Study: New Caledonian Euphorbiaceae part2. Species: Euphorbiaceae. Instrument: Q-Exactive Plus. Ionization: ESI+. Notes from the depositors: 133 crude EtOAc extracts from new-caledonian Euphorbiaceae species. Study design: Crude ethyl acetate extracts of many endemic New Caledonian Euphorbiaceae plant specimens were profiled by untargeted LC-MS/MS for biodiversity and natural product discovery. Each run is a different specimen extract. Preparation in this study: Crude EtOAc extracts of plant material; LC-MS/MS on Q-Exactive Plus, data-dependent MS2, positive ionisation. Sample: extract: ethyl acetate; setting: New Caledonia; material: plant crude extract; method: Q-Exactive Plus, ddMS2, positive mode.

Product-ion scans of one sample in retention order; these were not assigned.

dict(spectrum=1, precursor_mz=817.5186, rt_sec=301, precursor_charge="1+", ms2=[(84.0811, 2), (100.1125, 100), (101.1157, 3), (128.1072, 4), (129.0660, 3), (156.1021, 2), (225.1233, 2), (256.1656, 12), (308.1967, 12), (336.1915, 6), (383.2655, 2), (407.2659, 11), (435.2579, 4)])

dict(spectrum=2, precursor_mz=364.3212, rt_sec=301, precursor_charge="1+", ms2=[(57.0706, 3), (86.0605, 3), (88.0762, 8), (91.0547, 100), (92.0580, 3), (102.0917, 5), (118.0864, 5), (212.2372, 3), (242.2479, 13), (254.2478, 3), (256.2634, 53), (257.2671, 4), (272.2583, 34), (273.2616, 3), (364.3208, 27)])

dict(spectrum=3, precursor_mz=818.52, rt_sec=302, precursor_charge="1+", ms2=[(84.0810, 2), (100.1125, 100), (101.1157, 8), (128.1070, 4), (129.0662, 3), (156.1019, 2), (225.1234, 2), (256.1656, 11), (308.1967, 11), (309.1998, 3), (336.1910, 5), (407.2657, 8), (408.2685, 3), (435.2584, 2), (436.2587, 2)])

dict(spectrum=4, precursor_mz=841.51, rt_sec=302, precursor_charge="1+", ms2=[(296.1575, 6), (473.2920, 7), (518.2956, 46), (519.2985, 69), (520.3014, 17), (573.3393, 8), (574.3401, 18), (601.3295, 9), (602.3346, 22), (603.3367, 7), (628.3870, 8), (632.3737, 13), (633.3779, 38), (634.3810, 12), (645.3919, 6), (646.3984, 20), (647.4036, 8), (713.4380, 19), (714.4456, 8), (812.5096, 50), (813.5118, 23), (841.5068, 100)])

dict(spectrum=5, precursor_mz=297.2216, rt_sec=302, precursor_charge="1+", ms2=[(79.0548, 18), (81.0705, 14), (93.0703, 18), (95.0860, 23), (107.0859, 63), (109.1016, 18), (119.0858, 13), (145.1013, 100), (157.1013, 18), (159.1170, 52), (169.1012, 18), (171.1169, 45), (173.1324, 15), (183.1168, 25), (185.1325, 14), (195.1169, 26), (197.1326, 14), (209.1326, 61), (223.1483, 60), (225.1639, 13), (237.1638, 16), (265.1951, 60)])

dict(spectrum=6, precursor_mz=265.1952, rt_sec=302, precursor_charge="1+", ms2=[(95.0861, 16), (107.0860, 26), (109.1016, 16), (119.0859, 17), (133.1014, 17), (145.1014, 67), (157.1014, 19), (159.1171, 27), (169.1013, 19), (171.1169, 32), (183.1170, 29), (195.1170, 45), (197.1327, 11), (208.1248, 14), (209.1327, 99), (210.1388, 20), (223.1483, 100), (224.1521, 11), (236.1559, 12), (237.1638, 21), (250.1716, 13), (265.1953, 92)])

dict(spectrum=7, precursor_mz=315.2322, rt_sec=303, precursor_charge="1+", ms2=[(81.0706, 6), (93.0702, 6), (95.0860, 7), (107.0860, 17), (109.1015, 8), (119.0858, 19), (133.1017, 7), (145.1013, 100), (146.1049, 7), (157.1016, 8), (159.1169, 20), (171.1168, 14), (173.1327, 8), (183.1172, 8), (185.1327, 18), (195.1171, 8), (199.1477, 8), (209.1328, 15), (223.1485, 18), (225.1636, 8), (237.1639, 7), (265.1956, 18)])

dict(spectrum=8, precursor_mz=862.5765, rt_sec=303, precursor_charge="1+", ms2=[(100.1125, 100), (101.1158, 4), (128.1073, 4), (156.1022, 4), (225.1233, 2), (256.1658, 20), (308.1968, 9), (336.1916, 6), (383.2654, 2), (407.2659, 14), (408.2680, 2), (435.2587, 7), (436.2575, 2)])

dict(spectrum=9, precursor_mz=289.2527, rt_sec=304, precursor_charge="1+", ms2=[(67.0549, 12), (69.0704, 11), (81.0703, 37), (93.0703, 21), (95.0859, 42), (105.0701, 10), (107.0858, 26), (109.1014, 30), (119.0856, 12), (121.1014, 20), (123.1170, 27), (133.1010, 11), (135.1167, 14), (147.1171, 10), (149.1324, 46), (161.1323, 15), (163.1480, 100), (175.1481, 15), (189.1635, 8), (215.1785, 8), (271.2415, 10), (289.2521, 16)])

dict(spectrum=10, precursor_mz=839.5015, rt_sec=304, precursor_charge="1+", ms2=[(188.1428, 2), (229.9587, 2), (309.1910, 2), (377.2171, 2), (395.2282, 3), (455.2641, 2), (472.2904, 2), (518.2961, 48), (519.3010, 7), (524.7200, 1), (573.3396, 10), (585.3445, 2), (601.3320, 14), (627.3815, 7), (632.3742, 25), (633.3764, 2), (645.4014, 12), (712.4357, 9), (713.4353, 2), (811.5043, 26), (812.5099, 7), (839.5006, 100)])

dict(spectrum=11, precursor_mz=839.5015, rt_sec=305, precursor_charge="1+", ms2=[(309.1892, 3), (408.2589, 3), (443.2658, 3), (518.2963, 72), (519.2979, 28), (573.3383, 17), (574.3420, 8), (585.3361, 3), (601.3299, 19), (602.3398, 7), (627.3868, 8), (628.3860, 7), (632.3750, 30), (633.3804, 19), (645.3959, 14), (646.3978, 12), (712.4398, 14), (713.4414, 8), (741.4194, 3), (811.5076, 25), (812.5082, 30), (839.4998, 100)])

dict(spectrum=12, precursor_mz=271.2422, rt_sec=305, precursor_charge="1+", ms2=[(69.0706, 15), (81.0705, 31), (93.0705, 14), (95.0861, 45), (105.0703, 17), (107.0859, 26), (109.1016, 57), (119.0859, 23), (121.1015, 31), (123.1171, 25), (133.1014, 23), (135.1169, 16), (147.1170, 26), (149.1327, 36), (161.1326, 34), (163.1482, 31), (175.1483, 38), (187.1481, 19), (189.1639, 17), (201.1640, 30), (215.1795, 33), (271.2421, 100)])

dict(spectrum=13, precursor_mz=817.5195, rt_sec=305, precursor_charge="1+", ms2=[(64.0418, 5), (84.0814, 2), (100.1125, 100), (101.1158, 4), (128.1071, 3), (129.0663, 2), (156.1020, 3), (225.1231, 3), (256.1657, 11), (308.1968, 12), (336.1918, 7), (407.2651, 11), (435.2567, 4)])

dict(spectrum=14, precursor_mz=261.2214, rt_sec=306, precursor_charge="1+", ms2=[(67.0548, 19), (69.0705, 29), (81.0704, 41), (93.0704, 29), (95.0859, 100), (105.0701, 31), (107.0858, 46), (109.1014, 25), (119.0857, 34), (121.1014, 41), (131.0854, 24), (133.1015, 24), (134.9787, 22), (135.1169, 24), (145.1009, 22), (147.1167, 19), (149.1325, 21), (159.1167, 20), (173.1322, 17), (187.1480, 18), (243.2109, 18), (261.2212, 57)])

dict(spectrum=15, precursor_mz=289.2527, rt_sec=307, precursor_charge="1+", ms2=[(67.0548, 9), (69.0705, 11), (81.0704, 29), (93.0702, 13), (95.0859, 31), (105.0702, 8), (107.0858, 23), (109.1014, 27), (119.0857, 9), (121.1013, 19), (123.1169, 27), (133.1012, 10), (135.1167, 14), (137.1325, 7), (147.1168, 10), (149.1324, 36), (161.1327, 8), (163.1480, 100), (175.1478, 13), (215.1788, 6), (271.2417, 9), (289.2520, 15)])

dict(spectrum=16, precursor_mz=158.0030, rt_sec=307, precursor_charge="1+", ms2=[(55.9351, 10), (74.9381, 13), (76.9335, 6), (78.9975, 19), (90.9482, 2), (92.9485, 4), (94.9439, 2), (97.0079, 32), (102.0916, 5), (106.9922, 94), (115.9642, 35), (117.9596, 20), (125.0026, 100), (128.9508, 12), (130.0079, 2), (133.9746, 5), (135.9452, 6), (135.9699, 4), (146.9611, 3), (148.0183, 2), (158.0028, 2)])

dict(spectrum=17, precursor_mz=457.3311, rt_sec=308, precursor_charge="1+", ms2=[(81.0703, 48), (93.0704, 32), (95.0859, 81), (107.0858, 68), (109.1014, 94), (119.0857, 92), (121.1013, 100), (123.1169, 29), (133.1012, 82), (135.1168, 52), (145.1010, 56), (147.1169, 48), (149.1326, 40), (159.1166, 58), (161.1323, 52), (173.1324, 50), (175.1482, 40), (177.1271, 37), (187.1478, 57), (189.1635, 41), (199.1478, 27), (201.1638, 59)])

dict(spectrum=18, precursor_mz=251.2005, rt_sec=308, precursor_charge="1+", ms2=[(57.0706, 8), (67.0548, 87), (69.0705, 9), (79.0546, 15), (81.0704, 100), (85.0651, 7), (93.0703, 26), (95.0859, 62), (107.0858, 22), (109.1014, 27), (119.0857, 7), (121.1013, 36), (123.1168, 18), (131.0859, 10), (133.1013, 7), (135.1168, 30), (137.1324, 10), (145.1012, 11), (149.0961, 11), (149.1323, 10), (159.1168, 8), (163.1115, 12)])

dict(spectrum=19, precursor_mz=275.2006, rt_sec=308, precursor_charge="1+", ms2=[(55.0549, 25), (64.0849, 47), (67.0548, 29), (69.0705, 32), (81.0704, 48), (91.0545, 31), (93.0704, 54), (95.0858, 37), (105.0702, 55), (107.0855, 43), (109.0651, 22), (109.1015, 23), (119.0856, 61), (121.1014, 29), (131.0854, 34), (133.1013, 56), (145.1009, 37), (147.1165, 71), (159.1170, 25), (161.1319, 23), (173.1324, 24), (275.2006, 100)])

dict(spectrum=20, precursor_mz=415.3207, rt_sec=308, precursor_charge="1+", ms2=[(64.0047, 30), (95.0858, 47), (107.0858, 45), (109.1014, 38), (119.0856, 64), (121.1013, 50), (133.1012, 47), (135.1167, 38), (147.1167, 32), (149.1324, 28), (159.1167, 73), (161.1326, 28), (173.1324, 28), (175.1480, 23), (177.1272, 100), (187.1480, 63), (189.1633, 30), (201.1637, 46), (203.1794, 39), (379.2993, 66), (397.3090, 30), (415.3221, 26)])

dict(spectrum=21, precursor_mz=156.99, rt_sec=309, ms2=[(74.9380, 30), (78.9975, 10), (92.9485, 10), (97.0079, 18), (106.9922, 56), (110.0715, 2), (115.9642, 100), (125.0026, 59), (133.9746, 18)])

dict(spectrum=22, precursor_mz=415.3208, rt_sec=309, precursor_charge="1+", ms2=[(81.0702, 23), (93.0703, 19), (95.0859, 56), (107.0858, 41), (109.1013, 39), (119.0856, 50), (121.1013, 54), (133.1012, 48), (135.1169, 38), (147.1167, 30), (149.1324, 27), (159.1167, 66), (161.1324, 22), (173.1322, 28), (177.1272, 100), (187.1480, 50), (189.1637, 24), (201.1638, 40), (203.1792, 40), (379.2992, 37), (380.3039, 30), (415.3203, 22)])

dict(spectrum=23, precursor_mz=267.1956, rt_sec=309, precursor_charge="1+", ms2=[(55.0548, 6), (57.0705, 3), (65.8861, 3), (67.0547, 7), (69.0704, 6), (71.0861, 100), (81.0703, 7), (83.0860, 6), (91.0544, 6), (93.0701, 7), (95.0857, 9), (99.0808, 37), (107.0494, 8), (107.0857, 3), (109.1013, 9), (119.0862, 3), (133.1010, 8), (135.0796, 3), (147.1167, 3), (149.0961, 11), (151.1113, 18), (197.0954, 3)])

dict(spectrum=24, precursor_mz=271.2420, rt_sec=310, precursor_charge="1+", ms2=[(69.0704, 14), (81.0703, 39), (93.0701, 19), (95.0858, 48), (107.0857, 32), (109.1013, 43), (119.0855, 24), (121.1012, 52), (123.1168, 40), (133.1011, 17), (135.1167, 22), (147.1168, 24), (149.1324, 34), (159.1167, 15), (161.1322, 33), (163.1476, 22), (175.1479, 27), (187.1477, 20), (189.1636, 53), (201.1636, 27), (215.1793, 30), (271.2416, 100)])

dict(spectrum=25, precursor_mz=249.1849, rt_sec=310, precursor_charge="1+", ms2=[(71.0861, 100), (81.0340, 4), (81.0704, 7), (83.0860, 4), (91.0545, 7), (93.0704, 5), (95.0857, 7), (99.0808, 64), (105.0703, 4), (107.0857, 6), (109.0650, 6), (109.1016, 4), (119.0855, 4), (133.1013, 8), (137.0964, 7), (149.0958, 10), (151.1117, 27), (161.0962, 5), (167.1067, 5), (226.9275, 4), (231.1742, 4), (249.1843, 11)])

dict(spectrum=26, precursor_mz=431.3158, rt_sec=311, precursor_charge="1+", ms2=[(81.0703, 31), (85.0652, 100), (95.0860, 64), (107.0859, 37), (109.1016, 35), (111.0807, 63), (119.0855, 34), (121.1013, 39), (133.1014, 37), (135.1168, 40), (139.0753, 52), (145.1010, 37), (147.1166, 34), (159.1169, 35), (161.1326, 33), (173.1327, 37), (175.1481, 35), (187.1480, 36), (193.1591, 31), (199.1484, 27), (213.1636, 41), (395.2935, 34)])

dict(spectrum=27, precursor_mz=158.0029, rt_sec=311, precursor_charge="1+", ms2=[(55.9352, 8), (74.9381, 13), (76.9335, 6), (78.9976, 18), (92.9486, 4), (94.9438, 2), (97.0080, 31), (102.0917, 5), (106.9923, 91), (115.9643, 35), (117.9598, 19), (125.0027, 100), (128.9509, 10), (130.0079, 2), (133.9747, 7), (135.9455, 6), (135.9702, 3), (146.9612, 4), (158.0030, 2)])

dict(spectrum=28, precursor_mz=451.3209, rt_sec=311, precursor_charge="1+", ms2=[(95.0860, 56), (107.0858, 83), (109.1016, 50), (119.0857, 55), (121.1014, 100), (133.1014, 94), (135.0807, 49), (135.1171, 40), (137.0962, 96), (145.1012, 53), (147.1168, 83), (149.0961, 88), (159.1169, 91), (161.1324, 76), (173.1325, 90), (175.1479, 45), (185.1326, 44), (187.1483, 68), (189.1272, 40), (203.1431, 51), (215.1432, 45), (451.3252, 45)])

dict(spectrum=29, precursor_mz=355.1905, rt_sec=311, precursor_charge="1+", ms2=[(121.0650, 2), (131.0491, 2), (135.0804, 3), (136.0520, 10), (137.0597, 8), (147.0803, 8), (150.0674, 3), (151.0754, 100), (152.0787, 4), (162.0676, 2), (163.0753, 14), (164.0818, 2), (165.0911, 19), (177.0910, 21), (189.0911, 5), (191.1069, 7), (203.1067, 4), (217.1226, 2), (309.1496, 3), (337.2061, 2), (340.1668, 33), (341.1710, 4)])

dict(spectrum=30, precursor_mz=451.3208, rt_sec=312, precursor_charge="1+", ms2=[(95.0860, 53), (105.0703, 36), (107.0858, 83), (109.1015, 46), (119.0858, 53), (121.1014, 93), (133.1013, 100), (135.0807, 47), (135.1169, 42), (137.0962, 68), (145.1013, 47), (147.1169, 76), (149.0962, 79), (159.1170, 70), (161.1324, 64), (171.1169, 37), (173.1325, 72), (175.1484, 40), (185.1325, 38), (187.1481, 58), (203.1429, 40), (215.1431, 39)])

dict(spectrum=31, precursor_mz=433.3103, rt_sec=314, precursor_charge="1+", ms2=[(81.0704, 33), (93.0703, 35), (95.0859, 42), (105.0702, 34), (107.0858, 57), (119.0857, 44), (121.1013, 61), (133.1012, 85), (135.0805, 65), (137.0960, 61), (145.1011, 56), (147.1167, 46), (149.0960, 100), (157.1010, 38), (159.1169, 65), (171.1163, 48), (173.1327, 46), (185.1323, 42), (187.1483, 36), (199.1481, 37), (215.1430, 39), (433.3101, 63)])

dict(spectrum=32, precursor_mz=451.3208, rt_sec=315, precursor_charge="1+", ms2=[(81.0704, 23), (95.0859, 43), (107.0859, 39), (109.1014, 40), (119.0858, 28), (121.1013, 43), (133.1012, 44), (135.0805, 45), (135.1170, 24), (137.0961, 100), (145.1012, 27), (147.1166, 29), (149.0961, 42), (157.1016, 22), (159.1168, 31), (161.1322, 31), (171.1166, 21), (173.1327, 36), (185.1322, 23), (187.1477, 22), (197.1324, 25), (199.1480, 24)])

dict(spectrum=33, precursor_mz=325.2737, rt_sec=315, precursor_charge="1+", ms2=[(57.0705, 14), (67.0548, 23), (69.0705, 12), (81.0703, 28), (83.0860, 10), (93.0704, 19), (95.0859, 39), (105.0702, 30), (107.0859, 25), (109.1014, 81), (119.0857, 43), (121.1011, 20), (123.1168, 15), (131.0858, 11), (133.0648, 6), (133.1011, 32), (135.1167, 42), (145.1008, 19), (147.1167, 100), (165.1272, 11), (259.2417, 23), (271.2414, 11)])

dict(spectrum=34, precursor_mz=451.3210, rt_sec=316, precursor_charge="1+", ms2=[(81.0704, 42), (93.0703, 31), (95.0859, 72), (105.0702, 36), (107.0860, 52), (109.1014, 49), (119.0855, 50), (121.1014, 61), (123.1171, 30), (133.1011, 59), (135.0806, 40), (135.1167, 33), (137.0961, 100), (145.1012, 45), (147.1167, 47), (149.0962, 49), (149.1322, 33), (159.1166, 44), (161.1322, 44), (171.1166, 33), (173.1324, 46), (187.1481, 36)])

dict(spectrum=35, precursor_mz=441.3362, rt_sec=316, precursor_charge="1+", ms2=[(81.0704, 83), (93.0702, 40), (95.0859, 75), (107.0858, 61), (109.1015, 60), (119.0856, 52), (121.1014, 100), (123.1170, 36), (133.1011, 72), (135.1169, 49), (145.1010, 46), (147.1168, 57), (149.1325, 48), (159.1168, 92), (161.1325, 75), (173.1325, 50), (175.1480, 60), (177.1274, 38), (187.1480, 44), (201.1637, 49), (203.1431, 39), (311.2365, 58)])

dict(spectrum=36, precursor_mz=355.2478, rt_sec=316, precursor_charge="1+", ms2=[(64.0411, 40), (67.0548, 65), (69.0705, 47), (79.0548, 22), (81.0704, 100), (93.0703, 62), (95.0859, 81), (97.1015, 22), (107.0858, 38), (109.1015, 60), (119.0859, 33), (121.1013, 78), (123.0806, 21), (123.1173, 29), (133.1012, 21), (135.1168, 37), (137.0961, 76), (139.1118, 81), (149.1323, 20), (157.1224, 37), (181.1222, 23), (277.2162, 28)])

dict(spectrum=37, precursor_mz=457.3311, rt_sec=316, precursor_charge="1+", ms2=[(69.0705, 34), (81.0705, 50), (85.0653, 34), (93.0702, 34), (95.0860, 100), (107.0858, 79), (109.1014, 88), (119.0855, 59), (121.0648, 42), (121.1013, 83), (123.1171, 45), (133.1013, 66), (135.1167, 68), (145.1014, 61), (147.1167, 64), (149.1325, 38), (159.1167, 54), (161.1324, 66), (163.1479, 35), (173.1324, 60), (175.1480, 46), (187.1481, 59)])

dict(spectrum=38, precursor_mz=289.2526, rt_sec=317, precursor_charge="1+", ms2=[(57.0706, 14), (64.0444, 12), (67.0549, 19), (69.0705, 15), (81.0705, 34), (93.0704, 21), (95.0860, 43), (105.0703, 37), (107.0859, 28), (109.1015, 57), (119.0858, 40), (121.1015, 16), (123.1171, 13), (131.0858, 20), (133.1013, 15), (135.1169, 17), (145.1012, 30), (147.1169, 100), (149.1325, 14), (159.1168, 19), (271.2422, 24), (289.2527, 23)])

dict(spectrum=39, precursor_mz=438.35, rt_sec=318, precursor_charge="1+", ms2=[(69.0705, 32), (81.0704, 61), (93.0703, 31), (95.0859, 100), (107.0858, 81), (109.1014, 76), (119.0857, 52), (121.1013, 83), (123.1170, 49), (133.1013, 59), (135.1168, 58), (137.1324, 41), (145.1011, 38), (147.1169, 55), (149.1326, 50), (159.1168, 44), (161.1325, 49), (173.1324, 44), (175.1480, 42), (187.1480, 39), (189.1636, 28), (201.1636, 28)])

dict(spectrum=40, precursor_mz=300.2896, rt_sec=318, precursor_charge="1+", ms2=[(57.0706, 16), (58.0658, 37), (71.0861, 12), (85.1017, 6), (95.0859, 1), (102.0553, 1), (104.0709, 59), (252.2688, 2), (264.2672, 1), (282.2790, 2), (300.2894, 100)])

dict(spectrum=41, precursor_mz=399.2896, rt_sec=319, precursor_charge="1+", ms2=[(81.0705, 33), (93.0702, 18), (95.0859, 53), (97.0652, 100), (101.0600, 24), (107.0858, 45), (109.1014, 47), (119.0857, 29), (121.1014, 51), (123.1170, 37), (133.1015, 37), (135.0806, 33), (135.1169, 32), (137.0961, 27), (147.1169, 36), (149.0961, 23), (149.1327, 20), (161.1321, 27), (173.1325, 22), (175.1115, 17), (381.2780, 23), (399.2900, 49)])

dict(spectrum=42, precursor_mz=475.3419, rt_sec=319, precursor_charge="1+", ms2=[(81.0704, 29), (95.0860, 76), (107.0858, 32), (109.1015, 57), (119.0857, 30), (121.1015, 45), (123.1170, 100), (133.1012, 33), (135.0806, 29), (135.1169, 54), (147.1169, 36), (149.0964, 26), (149.1326, 36), (159.1165, 22), (161.1325, 25), (173.1324, 20), (175.1487, 21), (187.1481, 20), (189.1642, 27), (199.1481, 27), (205.1588, 20), (217.1586, 39)])

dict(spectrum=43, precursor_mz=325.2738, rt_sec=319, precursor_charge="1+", ms2=[(57.0706, 14), (67.0550, 16), (81.0704, 29), (83.0860, 10), (93.0703, 18), (95.0859, 29), (105.0702, 29), (107.0858, 26), (109.1014, 83), (119.0856, 41), (121.1011, 15), (123.1171, 11), (131.0856, 8), (133.1013, 27), (135.1168, 56), (145.1008, 13), (147.1168, 100), (149.1326, 8), (159.1168, 9), (165.1279, 9), (259.2419, 27), (271.2415, 16)])

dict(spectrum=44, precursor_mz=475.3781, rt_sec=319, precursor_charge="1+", ms2=[(81.0703, 27), (95.0859, 75), (107.0857, 31), (109.1014, 63), (111.0806, 21), (119.0856, 28), (121.1013, 43), (123.1169, 100), (133.1013, 32), (135.0805, 29), (135.1168, 48), (147.1168, 32), (149.0960, 28), (149.1326, 28), (159.1165, 18), (161.1323, 24), (175.1480, 18), (189.1635, 25), (199.1480, 24), (203.1432, 19), (203.1792, 20), (217.1586, 52)])

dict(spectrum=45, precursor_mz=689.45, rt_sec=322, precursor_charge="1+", ms2=[(158.9950, 16), (170.9949, 18), (173.0106, 17), (174.9901, 13), (185.0109, 10), (189.0055, 41), (201.0421, 35), (215.0576, 18), (229.0356, 10), (230.0443, 18), (231.0528, 8), (247.0477, 8), (271.0837, 7), (285.1353, 8), (301.0948, 10), (353.1667, 9), (371.1725, 37), (372.1911, 12), (373.1881, 100), (374.1917, 11), (389.1830, 56), (391.1989, 62)])

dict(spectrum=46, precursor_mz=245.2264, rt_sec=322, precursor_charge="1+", ms2=[(57.0706, 27), (67.0549, 29), (69.0705, 22), (79.0548, 18), (81.0704, 53), (91.0547, 49), (93.0704, 40), (95.0860, 57), (105.0703, 49), (107.0859, 32), (109.1016, 34), (119.0858, 75), (121.1014, 45), (133.1013, 100), (135.1169, 28), (147.1169, 77), (149.1325, 27), (161.1326, 66), (163.1481, 30), (175.1483, 44), (189.1639, 26), (245.2264, 96)])

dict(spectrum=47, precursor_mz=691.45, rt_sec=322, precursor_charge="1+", ms2=[(160.9904, 12), (172.9909, 14), (173.0115, 12), (175.0066, 16), (176.9855, 13), (189.0058, 27), (191.0013, 48), (201.0421, 18), (203.0378, 31), (217.0538, 17), (230.0444, 13), (232.0396, 18), (303.0916, 12), (372.1768, 13), (373.1666, 37), (374.1927, 42), (375.1845, 100), (389.1843, 18), (390.1867, 22), (391.1773, 57), (392.2034, 23), (393.1953, 70)])

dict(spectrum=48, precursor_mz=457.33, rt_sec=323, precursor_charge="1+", ms2=[(69.0704, 39), (81.0704, 51), (93.0704, 41), (95.0860, 99), (107.0860, 68), (109.1015, 81), (119.0858, 100), (121.1014, 98), (123.1169, 48), (133.1014, 90), (135.1169, 68), (145.1014, 58), (147.1170, 60), (149.1326, 50), (159.1170, 72), (161.1325, 70), (173.1329, 59), (175.1484, 60), (177.1271, 37), (187.1482, 58), (189.1640, 48), (201.1641, 53)])

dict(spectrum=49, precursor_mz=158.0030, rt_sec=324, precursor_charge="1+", ms2=[(55.9352, 8), (74.9381, 16), (76.9335, 8), (78.9976, 18), (90.9482, 2), (92.9486, 5), (94.9440, 3), (97.0080, 33), (102.0917, 6), (106.9923, 93), (115.9644, 43), (116.9618, 2), (117.9598, 25), (125.0027, 100), (128.9509, 11), (130.0081, 3), (133.9748, 7), (135.9456, 5), (135.9700, 5), (146.9615, 3), (148.0186, 2), (153.9559, 2)])

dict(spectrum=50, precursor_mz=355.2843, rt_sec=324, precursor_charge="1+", ms2=[(55.0550, 65), (57.0342, 28), (57.0706, 14), (64.0091, 12), (67.0549, 61), (69.0705, 96), (79.0548, 18), (81.0704, 100), (83.0860, 75), (93.0703, 30), (95.0859, 96), (97.0652, 12), (97.1016, 42), (105.0702, 10), (107.0858, 24), (109.1014, 42), (119.0857, 14), (121.1013, 26), (123.1170, 16), (133.1012, 11), (135.1168, 15), (147.1169, 10)])

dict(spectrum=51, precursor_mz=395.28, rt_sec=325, ms2=[(57.0706, 3), (81.0701, 3), (85.0652, 3), (95.0858, 3), (98.0967, 100), (99.1001, 4), (105.0700, 2), (107.0858, 3), (119.0860, 3), (121.1011, 3), (147.1170, 3), (182.1539, 16), (311.1170, 47), (312.1193, 5), (395.2783, 8)])

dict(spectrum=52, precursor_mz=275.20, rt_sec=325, ms2=[(55.0549, 20), (67.0548, 23), (69.0705, 19), (79.0548, 18), (81.0704, 40), (83.0860, 18), (91.0546, 43), (93.0702, 26), (95.0859, 32), (105.0701, 77), (107.0857, 31), (109.1014, 16), (119.0857, 70), (121.1014, 22), (131.0855, 25), (133.1012, 99), (145.1011, 35), (147.1167, 81), (159.1169, 23), (161.1325, 17), (173.1322, 14), (275.2003, 100)])

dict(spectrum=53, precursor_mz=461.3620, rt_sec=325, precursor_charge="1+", ms2=[(85.0652, 80), (95.0859, 88), (107.0857, 72), (109.1014, 72), (119.0857, 58), (121.1013, 100), (123.1169, 39), (133.1011, 75), (135.1168, 62), (145.1010, 61), (147.1167, 65), (149.1324, 55), (159.1167, 60), (161.1324, 74), (163.1479, 48), (173.1324, 54), (175.1479, 71), (187.1479, 74), (189.1634, 49), (199.1481, 39), (201.1636, 70), (213.1638, 43)])

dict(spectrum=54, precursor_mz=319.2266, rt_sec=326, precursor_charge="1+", ms2=[(55.0549, 49), (63.9842, 22), (83.0860, 55), (171.0804, 29), (173.0960, 23), (185.0959, 29), (201.1277, 28), (203.1425, 35), (213.1272, 50), (217.1588, 18), (229.1581, 50), (231.1376, 22), (231.2106, 50), (241.1585, 28), (242.1653, 23), (243.1732, 34), (255.1743, 26), (257.1895, 100), (258.1929, 27), (271.2048, 33), (283.2052, 90), (301.2161, 28)])

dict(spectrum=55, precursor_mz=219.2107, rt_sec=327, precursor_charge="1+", ms2=[(55.0549, 16), (57.0706, 13), (67.0549, 39), (69.0705, 33), (79.0547, 37), (81.0704, 74), (83.0860, 19), (91.0547, 14), (93.0703, 79), (95.0859, 67), (97.1016, 13), (107.0859, 80), (109.1015, 39), (121.1014, 95), (123.1171, 25), (131.0856, 14), (135.1169, 100), (137.1325, 15), (149.1325, 70), (163.1481, 40), (177.1638, 15), (219.2102, 65)])

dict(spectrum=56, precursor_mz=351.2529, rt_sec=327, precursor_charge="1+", ms2=[(64.0397, 18), (67.0548, 37), (69.0704, 18), (71.0861, 100), (79.0547, 34), (81.0704, 51), (91.0546, 25), (93.0702, 60), (95.0858, 38), (99.0808, 47), (105.0701, 17), (107.0858, 38), (109.1014, 20), (119.0856, 21), (121.1012, 30), (133.1010, 21), (135.1167, 29), (151.1116, 30), (161.1324, 19), (179.1428, 56), (311.1894, 26), (329.1994, 21)])

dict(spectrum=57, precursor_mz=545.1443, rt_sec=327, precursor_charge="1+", ms2=[(414.0729, 9), (415.0803, 7), (427.0807, 27), (428.0871, 10), (429.0994, 21), (430.1088, 6), (441.0982, 16), (442.1052, 5), (444.0834, 14), (445.0911, 33), (453.0968, 7), (455.0765, 9), (456.0826, 20), (459.1070, 100), (460.1117, 20), (470.0991, 21), (471.1074, 45), (472.0787, 6), (487.1020, 61), (488.1053, 11), (502.1251, 8), (545.1429, 10)])

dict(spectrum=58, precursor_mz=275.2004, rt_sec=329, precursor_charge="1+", ms2=[(55.0550, 21), (57.0341, 17), (67.0549, 24), (69.0705, 29), (79.0547, 22), (81.0704, 38), (91.0546, 53), (93.0702, 31), (95.0859, 43), (105.0701, 90), (107.0857, 42), (109.1014, 22), (119.0857, 86), (121.1012, 17), (131.0853, 30), (133.1011, 100), (145.1010, 31), (147.1166, 80), (159.1167, 23), (161.1322, 18), (219.1739, 28), (275.2002, 97)])

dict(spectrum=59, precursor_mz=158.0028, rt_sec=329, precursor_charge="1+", ms2=[(55.9351, 7), (63.0028, 2), (74.9380, 17), (76.9335, 10), (78.9975, 18), (92.9485, 5), (94.9437, 3), (97.0079, 30), (102.0916, 6), (106.9922, 92), (115.9642, 46), (117.9596, 26), (125.0026, 100), (128.9507, 9), (133.9745, 7), (135.9453, 4), (135.9700, 4), (146.9610, 3), (158.0027, 2)])

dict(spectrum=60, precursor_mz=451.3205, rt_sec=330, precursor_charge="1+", ms2=[(93.0701, 36), (95.0858, 68), (105.0701, 59), (107.0857, 71), (109.1016, 57), (119.0855, 65), (121.1011, 64), (131.0855, 47), (133.1012, 87), (135.0804, 49), (137.0961, 100), (145.1011, 53), (147.1163, 46), (149.0963, 47), (159.1168, 69), (163.0750, 55), (171.1165, 47), (173.1321, 58), (175.1487, 47), (185.1320, 35), (187.1477, 66), (203.1428, 49)])
